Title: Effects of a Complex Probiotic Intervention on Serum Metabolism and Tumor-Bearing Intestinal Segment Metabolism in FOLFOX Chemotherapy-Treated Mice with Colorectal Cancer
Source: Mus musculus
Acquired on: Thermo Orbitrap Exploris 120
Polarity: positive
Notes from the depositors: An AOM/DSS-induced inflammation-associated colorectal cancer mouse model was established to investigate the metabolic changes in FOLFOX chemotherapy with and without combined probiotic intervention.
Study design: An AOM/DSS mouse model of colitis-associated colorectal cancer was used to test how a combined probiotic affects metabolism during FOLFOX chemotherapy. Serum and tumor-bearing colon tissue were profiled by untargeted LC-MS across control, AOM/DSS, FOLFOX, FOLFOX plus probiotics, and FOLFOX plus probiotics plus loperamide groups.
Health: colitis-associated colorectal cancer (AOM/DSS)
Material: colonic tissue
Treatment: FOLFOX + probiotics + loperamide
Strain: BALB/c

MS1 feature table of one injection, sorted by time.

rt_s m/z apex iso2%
147 241.998 2.2e5 -
147 276.101 2.2e5 -
148 103.054 2.5e6 -
148 149.060 1.8e6 -
148 203.139 1.8e6 -
148 210.050 1.8e6 -
148 248.077 1.5e6 13
148 371.124 1.2e6 -
148 534.191 1.1e6 -
148 131.049 9.7e5 -
148 167.084 9.3e5 -
148 282.027 9.0e5 -
148 394.161 8.3e5 -
148 264.054 8.0e5 -
148 540.196 7.9e5 -
148 226.024 7.9e5 -
148 245.060 7.8e5 -
148 391.093 7.6e5 -
148 190.086 7.4e5 -
148 413.156 7.0e5 -
148 283.129 6.6e5 -
148 353.135 6.5e5 -
148 387.085 6.4e5 -
148 289.103 5.5e5 -
148 301.151 5.4e5 -
148 118.065 5.2e5 -
148 270.059 4.8e5 -
148 286.090 4.6e5 -
148 332.181 3.7e5 -
148 286.035 3.5e5 -
148 238.141 3.2e5 -
148 373.281 3.2e5 -
148 359.229 3.1e5 -
148 375.117 3.1e5 -
148 345.213 2.9e5 -
148 410.139 2.8e5 -
148 760.584 2.8e5 -
148 556.171 2.6e5 -
148 387.176 2.5e5 -
148 407.068 2.4e5 -
148 283.069 2.4e5 -
148 734.569 2.3e5 -
148 758.569 2.3e5 -
148 312.117 2.2e5 -
149 205.061 2.9e6 -
149 244.154 2.3e6 -
149 85.076 1.6e6 -
149 410.189 1.2e6 -
149 220.108 7.8e5 -
149 159.113 5.6e5 -
149 204.159 3.9e5 -
149 225.123 2.9e5 -
149 328.063 2.8e5 -
149 114.091 2.7e5 -
149 385.244 2.6e5 -
149 391.059 2.5e5 -
149 383.085 2.3e5 -
149 188.176 2.0e6 -
149 128.095 1.0e6 -
149 192.102 6.0e5 -
149 595.285 5.1e5 -
149 358.036 4.0e5 -
149 314.207 3.3e5 -
149 420.090 3.1e5 -
149 198.160 2.2e5 -
150 335.128 1.6e6 -
150 146.165 1.5e6 -
150 484.229 7.8e5 -
150 228.027 7.5e5 -
150 337.140 7.5e5 -
150 244.001 7.2e5 -
150 360.177 5.8e5 -
150 158.117 5.3e5 -
150 215.139 5.3e5 -
150 150.006 5.1e5 -
150 134.032 4.8e5 -
150 192.123 4.2e5 -
150 426.028 3.9e5 -
150 319.150 3.1e5 -
150 197.059 3.0e5 -
150 318.059 2.3e5 -
151 294.145 1.8e6 -
151 133.099 1.7e6 -
151 255.119 1.6e6 -
151 159.091 1.4e6 -
151 198.974 1.4e6 -
151 342.170 1.3e6 -
151 345.187 1.2e6 -
151 416.261 9.5e5 -
151 450.245 9.3e5 -
151 332.101 8.4e5 -
151 111.016 8.3e5 -
151 326.192 7.8e5 -
151 147.113 7.5e5 -
151 214.948 6.3e5 -
151 316.127 6.1e5 -
151 249.061 5.5e5 -
151 191.081 5.3e5 -
151 379.171 5.3e5 -
151 230.070 5.3e5 -
151 176.066 5.1e5 -
151 236.124 5.1e5 -
151 252.102 5.0e5 -
151 319.116 4.9e5 -
151 271.096 4.7e5 -
151 156.077 4.6e5 -
151 304.044 4.1e5 -
151 250.038 4.0e5 -
151 353.100 3.7e5 -
151 419.280 3.4e5 -
151 523.240 3.3e5 -
151 173.128 3.0e5 -
151 156.149 2.8e5 -
151 301.143 2.8e5 -
151 361.164 2.8e5 -
151 243.016 2.6e5 -
151 230.922 2.3e5 -
151 439.169 2.3e5 -
151 303.065 2.3e5 -
151 341.193 2.3e5 -
151 453.264 2.3e5 -
151 452.246 2.2e5 -
151 192.065 2.3e6 -
151 146.060 1.9e6 -
151 170.060 1.4e6 -
151 223.108 1.3e6 -
151 214.092 1.0e6 -
151 264.126 9.7e5 -
151 248.043 8.9e5 -
151 446.203 8.2e5 -
151 173.081 7.1e5 -
151 112.062 5.8e5 -
151 374.139 5.2e5 -
151 174.055 5.2e5 -
151 85.028 4.8e5 -
151 254.136 4.6e5 -
151 227.042 4.5e5 -
151 241.093 4.3e5 -
151 144.081 4.0e5 -
151 375.224 3.7e5 -
151 85.030 3.6e5 -
151 263.075 3.2e5 -
151 206.094 3.0e5 -
151 231.091 3.0e5 -
151 270.109 2.8e5 -
151 279.049 2.7e5 -
151 342.109 2.5e5 -
151 349.101 2.5e5 -
151 103.123 2.5e5 -
151 162.055 2.4e5 -
151 358.161 2.4e5 -
151 398.203 2.3e5 -
151 253.056 2.3e5 -
151 136.118 2.2e5 -
151 71.049 2.2e5 -
152 144.113 2.0e6 -
152 258.074 1.7e6 -
152 142.134 1.1e6 -
152 274.212 1.1e6 -
152 320.127 8.0e5 -
152 74.071 7.5e5 -
152 290.196 5.3e5 -
152 125.107 4.5e5 -
152 116.070 4.1e5 -
152 203.150 3.3e5 -
152 633.356 2.9e5 -
152 94.065 2.2e5 -
152 373.255 2.2e5 -
153 202.107 2.3e6 -
153 74.096 1.9e6 -
153 199.001 1.0e6 -
153 184.097 9.4e5 -
153 373.182 9.0e5 -
153 403.143 5.4e5 -
153 407.166 3.3e5 -
153 461.197 3.2e5 -
153 280.056 2.8e5 -
153 259.104 2.8e5 -
153 477.176 2.6e5 -
153 117.048 2.5e5 -
153 247.176 2.3e6 -
153 349.233 1.1e6 -
153 191.150 1.0e6 -
153 205.166 9.8e5 -
153 299.091 7.7e5 -
153 264.082 3.9e5 -
153 224.113 3.1e5 -
153 283.114 3.0e5 -
154 200.077 1.6e6 -
154 216.054 1.4e6 -
154 261.192 1.4e6 -
154 280.129 1.2e6 -
154 352.244 7.1e5 -
154 292.198 6.4e5 -
154 338.149 3.8e5 -
154 130.086 2.6e5 -
155 317.156 3.4e5 -
155 222.183 9.9e5 -
157 243.183 1.4e6 -
157 468.205 8.0e5 -
157 326.193 4.5e5 -
157 416.261 4.5e5 -
157 390.245 3.2e5 -
158 394.115 1.6e6 -
158 411.050 8.2e5 -
158 205.044 6.9e5 -
158 378.137 6.0e5 -
158 427.024 6.0e5 -
158 345.187 5.9e5 -
158 296.218 4.5e5 -
158 232.103 3.4e5 -
158 243.984 2.7e5 -
158 134.106 2.4e5 -
158 230.070 2.3e5 -
159 307.122 4.9e5 -
159 490.187 4.1e5 -
159 236.074 5.9e5 -
159 173.140 4.0e5 -
159 555.310 4.0e5 -
159 258.093 2.6e5 -
159 252.049 2.2e5 -
160 277.101 2.8e5 -
161 148.114 1.1e6 -
161 158.067 8.4e5 -
161 179.005 3.4e5 -
161 399.272 2.7e5 -
161 386.084 2.6e5 -
161 265.077 1.1e6 -
161 281.054 6.2e5 -
161 247.111 3.3e5 -
161 284.029 3.3e5 -
161 287.059 2.4e5 -
162 354.107 1.1e6 -
162 322.055 3.1e5 -
162 279.134 2.7e5 -
162 376.089 2.5e5 -
162 260.075 2.2e5 -
163 230.139 2.9e6 -
163 470.130 1.5e6 26
163 194.022 8.2e5 -
163 102.055 7.7e5 -
163 151.058 7.5e5 -
163 370.084 7.4e5 -
163 180.049 5.4e5 -
163 221.018 4.7e5 -
163 117.048 4.5e5 -
163 384.068 4.4e5 -
163 503.158 4.0e5 -
163 270.058 3.8e5 -
163 176.139 3.6e5 -
163 191.081 3.4e5 -
163 155.129 3.4e5 -
163 492.112 3.3e5 -
163 260.197 3.3e5 -
163 107.967 3.0e5 -
163 205.068 3.0e5 -
163 199.101 2.7e5 -
163 147.117 2.5e5 -
163 306.081 2.5e5 -
163 220.108 2.4e5 -
163 355.029 2.4e5 -
163 217.064 2.3e5 -
163 362.086 3.1e6 -
163 232.049 2.9e6 17
163 189.134 2.6e6 -
163 321.079 1.8e6 24
163 337.056 1.8e6 -
163 240.120 1.6e6 -
163 248.026 9.2e5 -
163 159.065 8.1e5 -
163 229.032 8.0e5 -
163 343.061 7.6e5 -
163 256.095 6.3e5 -
163 359.037 5.9e5 -
163 196.023 5.6e5 -
163 321.238 5.3e5 -
163 345.250 5.0e5 -
163 265.999 4.3e5 -
163 1089.175 3.5e5 -
163 412.071 3.3e5 -
163 261.039 3.3e5 -
163 235.023 2.8e5 -
163 213.054 2.8e5 -
163 151.055 2.7e5 -
163 300.129 2.7e5 -
163 307.044 2.5e5 -
163 111.016 2.4e5 -
163 444.014 2.3e5 -
164 219.136 1.9e6 -
164 138.055 1.5e6 -
164 254.031 1.2e6 15
164 158.012 8.6e5 -
164 200.997 6.4e5 -
164 286.107 5.6e5 -
164 397.079 3.8e5 -
164 141.113 3.6e5 -
164 144.113 2.4e5 -
165 104.103 2.2e6 -
165 89.035 1.9e6 -
165 247.176 1.8e6 -
165 142.035 1.7e6 15
165 173.071 1.4e6 -
165 190.097 1.0e6 -
165 175.108 9.6e5 -
165 199.999 8.7e5 -
165 161.071 7.1e5 -
165 184.003 5.6e5 -
165 263.074 5.3e5 -
165 89.071 4.7e5 -
165 112.050 4.5e5 -
165 269.113 3.6e5 -
165 104.992 3.0e5 -
165 257.005 3.0e5 -
165 85.028 2.8e5 -
165 283.021 2.6e5 -
165 148.060 2.3e5 -
165 124.024 2.2e6 -
165 199.001 1.6e6 -
165 74.096 1.0e6 -
165 189.123 9.6e5 -
165 145.108 8.5e5 -
165 200.023 7.7e5 -
165 184.045 7.6e5 -
165 98.975 4.5e5 -
165 136.062 4.2e5 -
165 157.083 2.8e5 -
165 163.050 2.8e5 -
165 128.082 2.6e5 -
165 102.128 2.5e5 -
165 88.087 2.4e5 -
165 158.973 2.3e5 -
166 146.165 2.4e6 -
166 215.139 1.9e6 -
166 297.042 7.0e5 -
166 142.134 6.2e5 -
166 176.122 3.5e5 -
166 159.168 3.3e5 -
166 125.107 3.1e5 -
166 103.123 2.3e5 -
167 162.076 2.4e6 -
167 168.090 2.1e6 -
167 189.018 1.3e6 -
167 230.044 1.2e6 -
167 303.145 7.0e5 -
167 205.118 6.0e5 -
167 405.159 5.5e5 -
167 89.107 4.8e5 -
167 117.102 4.8e5 -
167 131.094 4.8e5 -
167 111.055 4.0e5 -
167 331.234 4.0e5 -
167 236.131 3.9e5 -
167 122.081 3.7e5 -
167 207.028 3.4e5 -
167 130.091 3.4e5 -
167 650.116 3.2e5 -
167 275.073 2.4e5 -
167 775.131 2.3e5 -
167 246.133 1.7e6 -
167 260.160 1.1e6 -
167 707.562 4.5e5 -
167 171.076 4.2e5 -
167 134.117 3.9e5 -
167 825.588 3.7e5 -
167 156.077 3.6e5 -
167 461.254 2.4e5 -
167 165.065 2.3e5 -
167 292.075 2.2e5 -
168 893.136 2.6e6 32
168 697.101 2.4e6 17
168 768.122 2.3e6 24
168 830.629 1.9e6 20
168 1143.166 1.6e6 53
168 108.011 1.6e6 -
168 127.021 1.5e6 -
168 822.115 1.4e6 -
168 148.004 1.4e6 -
168 884.623 1.4e6 24
168 955.643 1.1e6 -
168 697.602 8.8e5 -
168 948.129 7.5e5 -
168 393.078 7.5e5 -
168 947.130 7.4e5 -
168 228.109 6.9e5 -
168 831.130 6.8e5 -
168 630.073 6.8e5 -
168 1009.637 6.5e5 51
168 1081.159 6.2e5 -
168 163.978 6.2e5 -
168 699.574 6.0e5 -
168 768.622 6.0e5 -
168 688.588 5.7e5 -
168 893.636 5.7e5 -
168 885.124 5.5e5 -
168 505.057 5.3e5 -
168 1018.651 4.4e5 -
168 700.573 4.2e5 -
168 1010.138 3.6e5 -
168 83.455 3.4e5 -
168 1143.667 3.4e5 -
